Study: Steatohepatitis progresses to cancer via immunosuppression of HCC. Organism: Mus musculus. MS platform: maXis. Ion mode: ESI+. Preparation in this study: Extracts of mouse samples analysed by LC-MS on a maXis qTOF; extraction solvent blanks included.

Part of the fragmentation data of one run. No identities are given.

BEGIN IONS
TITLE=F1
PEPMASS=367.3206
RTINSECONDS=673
367.3201 100
365.3043 10
END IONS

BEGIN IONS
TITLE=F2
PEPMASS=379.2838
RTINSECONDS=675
379.2819 100
377.2675 41
337.3204 6
336.3380 6
137.1410 4
210.1974 4
336.3120 4
297.2661 4
143.0851 3
176.1496 3
227.1934 3
95.0863 3
313.2923 3
219.1863 2
221.1960 2
273.2549 2
377.2068 2
338.3166 2
END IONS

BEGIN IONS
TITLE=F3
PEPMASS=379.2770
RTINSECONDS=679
379.2741 100
377.2672 54
377.3283 12
187.9941 8
273.2690 8
343.2360 7
303.2365 6
199.1473 6
251.0868 6
195.1161 6
167.1421 6
360.3093 6
377.1982 5
133.1011 5
150.1262 5
364.3063 5
334.2355 5
233.1936 4
END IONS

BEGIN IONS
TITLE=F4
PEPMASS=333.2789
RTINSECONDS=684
333.2759 100
317.2981 84
317.2684 20
318.2912 12
149.1147 10
315.2835 7
97.0618 7
277.0625 7
109.0920 6
123.0998 6
239.1413 5
247.2168 5
136.1010 5
162.1094 5
195.1271 5
136.1176 5
315.1897 4
316.2857 4
END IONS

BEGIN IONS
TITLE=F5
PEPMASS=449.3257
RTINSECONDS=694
449.3301 100
447.2879 49
447.3762 23
447.3490 20
187.0366 20
126.0256 13
429.3763 13
183.0435 12
155.0084 9
387.3242 8
111.0497 7
189.7771 7
385.2855 7
397.3697 7
200.2044 6
427.2138 6
434.4507 6
146.0979 6
END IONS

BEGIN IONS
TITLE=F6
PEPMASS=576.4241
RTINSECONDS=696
576.4255 100
557.4527 15
389.3384 13
238.1444 10
573.4510 10
135.1196 8
352.2529 7
279.2331 6
574.4293 5
81.0703 5
443.3605 5
559.4753 5
320.2365 5
93.0733 4
560.4727 4
558.4777 4
119.0871 4
149.1299 4
END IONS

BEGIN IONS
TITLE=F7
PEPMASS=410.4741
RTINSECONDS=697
410.4735 100
109.0991 11
127.1110 4
408.3708 3
376.0658 1
95.0857 1
155.9989 1
368.2302 1
369.2262 1
375.0994 1
390.3873 1
214.2569 1
284.0467 1
362.2993 1
163.1438 1
214.0186 1
230.9487 1
268.2816 1
END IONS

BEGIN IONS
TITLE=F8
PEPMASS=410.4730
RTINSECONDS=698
410.4721 100
109.1000 7
127.1099 4
392.4076 2
158.1966 2
186.2244 1
271.9865 1
408.8665 1
169.0720 1
389.7476 1
85.0259 1
206.2038 1
81.0690 1
99.0725 1
126.0728 1
394.3453 1
282.1844 1
327.2351 1
END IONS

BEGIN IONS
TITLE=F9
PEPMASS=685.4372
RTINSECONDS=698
685.4337 100
682.5081 6
683.4650 6
683.5644 4
682.5560 4
117.0936 4
522.5185 3
175.1451 3
540.5216 3
539.5342 3
683.5211 3
670.5555 3
508.4757 3
683.6663 3
546.4318 2
581.0170 2
609.4085 2
619.4518 2
END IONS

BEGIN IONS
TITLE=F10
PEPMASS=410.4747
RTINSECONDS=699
410.4727 100
109.1008 11
127.1127 4
147.1224 3
301.1369 3
108.9005 2
249.9292 2
181.0896 2
408.3709 2
273.2285 2
155.0908 2
393.3826 2
396.1484 2
203.0252 2
96.0892 2
324.1536 2
395.3678 2
219.1293 2
END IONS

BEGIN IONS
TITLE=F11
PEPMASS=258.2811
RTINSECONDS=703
258.2804 100
85.0997 19
241.1193 12
113.0950 11
116.9692 11
147.1162 10
220.0097 10
211.1010 9
241.0450 9
126.0724 9
200.0785 8
185.0473 6
244.1434 6
217.1205 4
END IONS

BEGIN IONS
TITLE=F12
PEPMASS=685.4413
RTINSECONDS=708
685.4331 100
643.2938 32
644.2933 21
184.0752 18
683.4868 16
683.5513 9
665.4627 6
177.1009 6
264.2751 5
682.5568 5
642.5549 5
642.7920 5
539.5456 5
165.1294 4
682.5002 4
311.2256 4
329.1878 4
185.0622 4
END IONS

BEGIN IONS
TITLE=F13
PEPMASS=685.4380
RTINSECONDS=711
685.4366 100
184.0756 71
643.2999 20
683.5075 7
124.9984 5
665.4778 5
644.3010 5
81.0683 4
184.0284 4
233.1736 4
349.3155 3
86.0972 3
385.2666 3
185.0800 3
160.1419 3
166.1284 3
366.2534 3
184.0121 2
END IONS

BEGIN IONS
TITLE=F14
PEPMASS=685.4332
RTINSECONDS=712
685.4375 100
184.0749 79
643.2983 9
125.0011 5
683.5698 4
439.2085 3
166.0663 3
205.1620 3
263.2397 3
644.2831 2
171.1231 2
548.5184 2
220.7661 2
265.2769 2
175.1403 2
683.3953 2
275.1994 2
186.0726 2
END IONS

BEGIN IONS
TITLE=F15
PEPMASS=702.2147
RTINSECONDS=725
184.0749 100
371.1047 61
445.1228 44
355.0716 41
223.0657 36
372.0999 32
446.1245 30
225.0445 29
359.0277 25
299.0624 24
699.5212 23
429.0851 22
297.0838 19
301.0623 16
373.0970 14
149.0464 11
281.0526 10
356.0710 10
END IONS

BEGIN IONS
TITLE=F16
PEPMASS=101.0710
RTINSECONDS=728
101.0715 100
100.0750 18
100.1135 5
101.0188 4
END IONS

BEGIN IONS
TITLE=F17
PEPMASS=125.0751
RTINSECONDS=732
125.0743 100
96.0412 21
85.0284 14
97.0856 13
END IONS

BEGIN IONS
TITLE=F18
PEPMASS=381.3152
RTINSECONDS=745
381.3151 100
111.1163 8
245.2265 8
174.0979 7
135.1183 7
147.0866 6
157.1049 6
171.1381 6
340.3620 6
85.0645 6
323.2714 6
171.0774 5
201.1652 5
165.0649 5
189.1674 5
243.1781 5
337.2799 4
123.0794 4
END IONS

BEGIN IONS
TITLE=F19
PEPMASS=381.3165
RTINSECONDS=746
381.3159 100
340.3577 19
271.2050 9
243.1801 8
133.0906 8
131.0854 8
175.1165 8
361.1448 8
91.0530 7
143.0892 7
109.0687 7
177.1325 7
243.0846 7
155.0852 6
123.0835 6
173.0968 6
227.1396 6
379.3011 6
END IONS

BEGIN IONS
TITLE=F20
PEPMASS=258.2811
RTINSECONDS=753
258.2822 100
136.0950 13
212.1053 12
160.1147 7
90.9785 6
201.1227 6
214.0553 6
85.1008 5
175.0928 5
86.1051 4
END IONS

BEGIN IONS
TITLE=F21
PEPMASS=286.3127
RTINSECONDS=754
286.3135 100
85.1000 12
279.9085 6
284.2996 4
281.9049 3
151.1474 2
128.8541 2
128.9856 2
244.2618 2
181.1571 2
229.0936 1
END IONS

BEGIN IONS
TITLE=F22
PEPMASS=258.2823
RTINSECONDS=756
258.2816 100
215.1378 13
155.0712 12
228.8913 11
223.0880 8
228.1207 8
240.0966 7
118.0525 6
END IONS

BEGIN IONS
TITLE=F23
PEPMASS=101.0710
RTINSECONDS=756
101.0712 100
100.0764 21
101.0444 6
100.0504 3
END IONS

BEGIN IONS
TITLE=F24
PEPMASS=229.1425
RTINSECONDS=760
229.1399 100
186.9892 9
149.0683 8
184.8771 5
149.1069 5
END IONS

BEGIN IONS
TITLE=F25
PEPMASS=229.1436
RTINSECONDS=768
229.1428 100
212.2414 14
181.9727 14
189.0946 13
145.9537 12
161.1111 10
148.0894 10
201.1112 9
124.0896 8
END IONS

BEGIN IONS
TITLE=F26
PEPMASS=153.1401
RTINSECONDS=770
153.1416 100
153.1067 26
152.0863 12
152.1166 11
153.0789 9
152.1437 5
END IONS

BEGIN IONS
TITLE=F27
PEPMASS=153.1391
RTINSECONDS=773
153.1411 100
136.1160 6
END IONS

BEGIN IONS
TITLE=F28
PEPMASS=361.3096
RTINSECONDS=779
361.3093 100
121.1025 11
235.1084 6
301.0676 6
123.0913 5
176.0490 5
END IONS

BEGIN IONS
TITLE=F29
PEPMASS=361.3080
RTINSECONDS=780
361.3114 100
359.3423 38
217.1625 10
263.2270 9
276.1236 8
299.2641 5
END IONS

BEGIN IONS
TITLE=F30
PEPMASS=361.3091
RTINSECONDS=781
361.3110 100
344.4129 9
304.6889 7
233.1134 6
171.0251 6
238.1617 6
259.1661 6
304.1679 5
256.2726 5
147.1260 4
END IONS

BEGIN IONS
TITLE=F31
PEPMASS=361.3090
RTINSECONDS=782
361.3040 100
244.0258 13
329.7483 12
359.2515 10
87.0551 8
359.3403 8
242.1825 7
98.1027 7
326.2708 7
274.1871 4
END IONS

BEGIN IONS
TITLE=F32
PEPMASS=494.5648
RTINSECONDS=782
494.5646 100
492.4763 19
264.2714 16
236.2391 6
265.2755 6
252.2736 4
282.2895 4
481.2711 3
474.4680 2
453.3335 2
262.2593 2
491.4995 2
236.2100 1
237.2458 1
283.2896 1
339.2727 1
242.2867 1
454.3363 1
END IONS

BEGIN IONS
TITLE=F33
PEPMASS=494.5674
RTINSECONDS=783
494.5659 100
492.4785 16
264.2700 11
236.2410 2
252.2641 2
265.2735 2
282.2779 2
453.3413 2
391.3265 2
379.2067 1
452.3613 1
429.8343 1
228.2295 1
298.2433 1
254.2568 1
133.0614 1
205.0459 1
449.9018 1
END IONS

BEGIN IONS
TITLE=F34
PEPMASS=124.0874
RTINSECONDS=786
124.0864 100
124.0404 35
123.0925 11
123.9610 4
123.0620 2
124.0121 2
END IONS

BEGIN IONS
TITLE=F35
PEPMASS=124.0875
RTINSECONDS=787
124.0875 100
107.0573 2
END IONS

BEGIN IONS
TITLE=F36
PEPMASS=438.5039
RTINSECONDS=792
438.5021 100
149.1345 11
225.1643 10
END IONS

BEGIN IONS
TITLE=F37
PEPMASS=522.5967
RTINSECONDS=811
522.5956 100
506.4958 10
250.2553 10
264.2686 7
507.4971 4
251.2593 2
268.2649 2
508.5023 2
520.5872 2
270.3127 1
488.4848 1
265.2849 1
506.5813 1
259.8266 1
383.3321 1
109.1016 1
520.4730 1
184.0783 1
END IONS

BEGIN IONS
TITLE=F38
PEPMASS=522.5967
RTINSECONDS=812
522.5978 100
506.4924 12
250.2551 5
507.4975 3
264.2695 2
270.3170 1
251.2562 1
265.2766 1
520.4889 1
520.5743 1
488.4770 1
268.2657 1
109.0998 1
489.4753 1
520.5311 1
282.2783 1
519.8583 1
END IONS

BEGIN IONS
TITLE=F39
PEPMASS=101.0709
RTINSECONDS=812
101.0708 100
100.0751 18
END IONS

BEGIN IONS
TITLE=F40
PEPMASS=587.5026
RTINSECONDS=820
587.5038 100
585.4810 12
119.0873 8
569.5086 8
570.5036 7
185.1347 5
361.3075 5
177.1311 4
291.2275 4
219.2093 4
524.4486 4
541.4542 4
417.3727 4
371.3585 4
523.4570 4
300.9372 4
384.3241 3
264.2700 3
END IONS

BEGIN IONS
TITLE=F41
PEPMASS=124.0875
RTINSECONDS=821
124.0887 100
124.0390 22
123.9660 7
123.0877 5
123.0567 4
122.8753 2
END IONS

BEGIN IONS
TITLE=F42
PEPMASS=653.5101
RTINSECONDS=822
653.5085 100
651.4918 58
609.4169 10
344.2320 9
471.3301 6
345.2451 6
650.4684 6
347.2550 5
261.2334 5
219.1403 5
259.2033 5
190.1353 4
233.2355 4
650.5356 4
499.4398 4
583.4931 4
131.0827 4
649.5622 4
END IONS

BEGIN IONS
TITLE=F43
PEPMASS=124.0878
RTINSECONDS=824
124.0871 100
124.0400 30
123.0931 18
END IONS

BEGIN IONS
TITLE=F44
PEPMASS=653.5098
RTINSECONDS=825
653.5092 100
651.4964 33
344.2318 10
289.1778 8
609.4209 7
307.2652 6
651.4289 6
194.1305 6
348.2648 5
248.1774 5
275.1774 5
347.2484 5
262.2355 4
246.1949 4
233.1471 4
265.2294 4
346.2760 4
615.5315 4
END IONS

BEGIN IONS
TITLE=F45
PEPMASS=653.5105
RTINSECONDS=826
653.5071 100
651.5028 18
347.2579 9
346.2456 8
259.2086 5
150.1392 5
233.1528 5
247.1645 5
175.1086 5
609.4324 5
189.1297 4
283.1692 4
220.1457 3
238.1615 3
634.5143 3
264.2722 3
615.4848 3
219.2015 3
END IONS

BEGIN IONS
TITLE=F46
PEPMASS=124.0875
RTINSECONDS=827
124.0881 100
124.0406 35
123.0916 7
123.0559 6
END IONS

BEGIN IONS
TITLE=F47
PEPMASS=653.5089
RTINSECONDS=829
653.5095 100
651.4948 9
247.1667 9
346.2498 6
348.2570 5
330.2520 4
610.4496 4
344.2308 4
135.1196 4
275.1656 3
512.4382 3
173.1381 3
138.1243 3
257.2481 3
432.2791 3
625.0052 3
205.1565 2
248.1668 2
END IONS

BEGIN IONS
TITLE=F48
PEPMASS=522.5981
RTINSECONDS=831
522.5966 100
264.2690 42
520.5066 23
265.2696 7
282.2807 6
252.2728 5
283.2839 3
270.3264 3
502.4912 2
88.8932 1
520.5761 1
118.0256 1
264.0724 1
198.2233 1
253.2746 1
494.9590 1
END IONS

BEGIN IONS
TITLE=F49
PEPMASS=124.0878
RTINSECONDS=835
124.0872 100
96.0433 2
END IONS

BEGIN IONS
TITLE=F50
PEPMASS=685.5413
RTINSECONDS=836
685.5402 100
683.5592 9
682.5263 5
683.4749 4
313.2717 3
304.1501 3
382.3728 3
264.2754 3
300.2580 3
595.5397 3
227.1084 2
578.2475 2
547.4139 2
191.0023 2
438.2509 2
640.5151 2
682.9752 2
300.2964 2
END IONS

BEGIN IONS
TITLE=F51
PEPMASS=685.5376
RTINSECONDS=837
685.5388 100
683.5582 12
683.5162 11
682.5439 6
682.6359 4
282.2934 3
234.1167 3
303.3083 3
101.0668 3
378.2682 3
683.4616 3
547.5045 3
681.5477 3
300.2997 3
597.5469 3
120.9702 3
565.8533 3
309.2712 2
END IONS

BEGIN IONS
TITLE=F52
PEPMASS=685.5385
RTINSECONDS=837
685.5336 100
683.5627 18
683.5161 12
653.4158 4
175.1308 4
370.2765 4
275.1656 4
353.2839 3
395.0350 3
371.3178 3
664.4683 3
194.1305 3
235.0857 3
377.2642 3
573.5759 3
263.1536 3
373.3235 3
444.3406 3
END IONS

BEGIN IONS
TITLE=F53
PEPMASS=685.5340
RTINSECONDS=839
685.5366 100
683.5776 9
683.5172 8
682.5468 7
356.9652 4
676.4992 4
666.6537 4
249.2570 3
622.5179 3
201.0882 3
485.3954 3
646.7568 3
282.2744 3
211.2124 3
649.4413 3
123.1167 3
292.1696 3
303.2029 3
END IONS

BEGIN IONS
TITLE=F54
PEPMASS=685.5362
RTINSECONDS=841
685.5332 100
683.5621 15
682.5408 15
683.5031 10
330.2585 4
95.0868 4
411.3874 3
264.2780 3
618.2216 3
625.5307 3
203.1792 3
616.5502 3
683.4323 3
164.0115 2
444.3434 2
586.5046 2
636.2810 2
666.6360 2
END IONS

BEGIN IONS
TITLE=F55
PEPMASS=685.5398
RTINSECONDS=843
685.5416 100
683.5555 21
682.5385 8
683.4000 5
683.4410 5
282.2872 4
225.1163 3
497.3107 3
594.8881 3
682.4424 3
255.2226 3
600.1885 3
681.5454 3
287.1582 3
313.2865 3
683.9468 3
160.0251 3
226.0919 3
END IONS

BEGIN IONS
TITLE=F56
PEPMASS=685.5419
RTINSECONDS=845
685.5381 100
683.5618 17
682.5481 14
683.5056 13
263.1623 11
85.0755 5
617.5049 5
124.0419 4
331.2638 4
615.0287 4
643.3878 4
682.3592 4
135.1213 4
594.4418 4
374.3796 3
616.5651 3
485.3931 3
546.5087 3
END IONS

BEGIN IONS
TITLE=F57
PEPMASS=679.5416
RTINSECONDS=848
679.5406 100
537.4881 13
677.5167 5
538.4956 5
677.4539 3
554.5027 3
611.4970 3
614.4802 3
676.5070 3
347.2628 3
125.1328 2
142.0311 2
236.1443 2
521.5815 2
535.4741 2
230.0698 2
595.5004 2
610.5604 2
END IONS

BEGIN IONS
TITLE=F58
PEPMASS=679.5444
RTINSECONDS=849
679.5430 100
537.4843 12
677.5110 6
340.2512 4
123.1213 4
165.1656 3
290.1894 3
613.5306 3
677.5779 3
494.9070 3
307.2672 3
422.9328 3
383.3355 3
133.1031 3
538.4289 3
676.5793 3
95.0857 3
250.2224 3
END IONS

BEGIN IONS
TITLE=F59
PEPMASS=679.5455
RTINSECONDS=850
679.5444 100
537.4911 6
307.2594 5
537.4538 4
538.4957 4
539.5013 4
339.2540 3
614.4974 3
677.4785 3
613.4949 3
353.2681 3
561.8759 3
608.2123 3
632.3429 3
635.6382 3
139.9012 3
346.1673 3
635.5479 3
END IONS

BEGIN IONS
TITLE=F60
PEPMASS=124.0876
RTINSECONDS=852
124.0869 100
83.0586 3
END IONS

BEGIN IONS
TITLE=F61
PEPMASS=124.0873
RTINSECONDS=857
124.0888 100
84.0781 2
END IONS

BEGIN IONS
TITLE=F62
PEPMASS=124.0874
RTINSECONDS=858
124.0878 100
123.0919 11
124.0397 7
123.9687 3
123.8682 3
124.0061 2
END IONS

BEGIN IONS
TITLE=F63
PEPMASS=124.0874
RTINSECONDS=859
124.0871 100
124.0385 16
123.0910 11
123.9584 3
END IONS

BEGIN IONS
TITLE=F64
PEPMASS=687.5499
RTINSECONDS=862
687.5521 100
685.5424 23
685.4833 6
617.5099 5
684.5561 5
685.4352 5
684.6724 4
117.0918 3
279.3489 3
263.1597 3
263.0543 3
487.3483 3
363.9153 2
549.4851 2
685.7183 2
361.2725 2
181.0954 2
223.1328 2
END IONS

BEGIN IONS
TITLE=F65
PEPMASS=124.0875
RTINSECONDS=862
124.0878 100
124.0398 18
123.0940 14
123.9681 4
END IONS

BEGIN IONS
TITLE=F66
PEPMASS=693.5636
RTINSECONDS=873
693.5634 100
690.5663 5
691.5759 2
353.2615 1
690.7410 1
690.7886 1
354.2736 1
101.0691 1
627.5251 1
262.1579 1
550.4812 1
153.1266 1
251.1945 1
389.2684 1
582.3668 1
685.8325 1
691.0239 1
549.4639 1
END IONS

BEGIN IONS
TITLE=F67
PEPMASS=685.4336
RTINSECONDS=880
685.4360 100
683.5579 4
682.5450 3
409.2725 2
665.4542 2
641.5516 2
668.5616 2
320.0386 1
184.0740 1
646.0374 1
447.3090 1
326.2310 1
496.2936 1
682.5876 1
83.0821 1
304.0833 1
439.2082 1
459.0063 1
END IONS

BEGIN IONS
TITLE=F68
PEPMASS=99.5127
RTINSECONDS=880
88.0049 100
97.0097 99
89.0024 50
98.0102 14
96.0108 12
93.9569 9
END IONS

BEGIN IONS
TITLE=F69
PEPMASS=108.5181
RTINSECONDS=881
97.0103 100
98.0114 61
106.0154 36
100.0158 24
100.0010 21
96.0107 20
87.0039 19
END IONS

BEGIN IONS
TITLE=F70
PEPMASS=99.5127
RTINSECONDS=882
97.0098 100
88.0053 25
98.0075 17
89.0015 13
78.9891 5
87.0005 4
92.9458 3
74.9369 2
END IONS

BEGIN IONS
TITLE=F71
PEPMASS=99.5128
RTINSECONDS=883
97.0097 100
98.0072 40
87.0044 32
88.0044 28
96.0109 16
78.9999 7
78.0000 5
84.9443 5
94.9477 5
89.0008 4
END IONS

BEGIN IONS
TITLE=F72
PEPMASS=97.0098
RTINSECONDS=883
87.0031 100
88.0050 48
94.0159 30
95.0303 29
86.0078 23
97.0098 22
86.9700 20
87.0626 16
END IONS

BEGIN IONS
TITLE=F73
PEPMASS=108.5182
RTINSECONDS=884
87.0043 100
96.0101 61
98.0133 37
77.9986 15
86.0058 12
105.0143 10
99.0124 9
97.0170 6
84.0145 4
95.9369 3
82.9976 3
89.0099 3
95.0139 3
91.8673 2
90.9473 2
97.0718 2
END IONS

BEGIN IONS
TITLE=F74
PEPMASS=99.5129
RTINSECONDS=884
97.0101 100
87.0058 62
98.0088 53
88.0044 50
96.0091 30
88.0227 24
74.9379 13
89.0070 11
83.9992 9
79.0163 9
79.9978 8
90.0085 8
END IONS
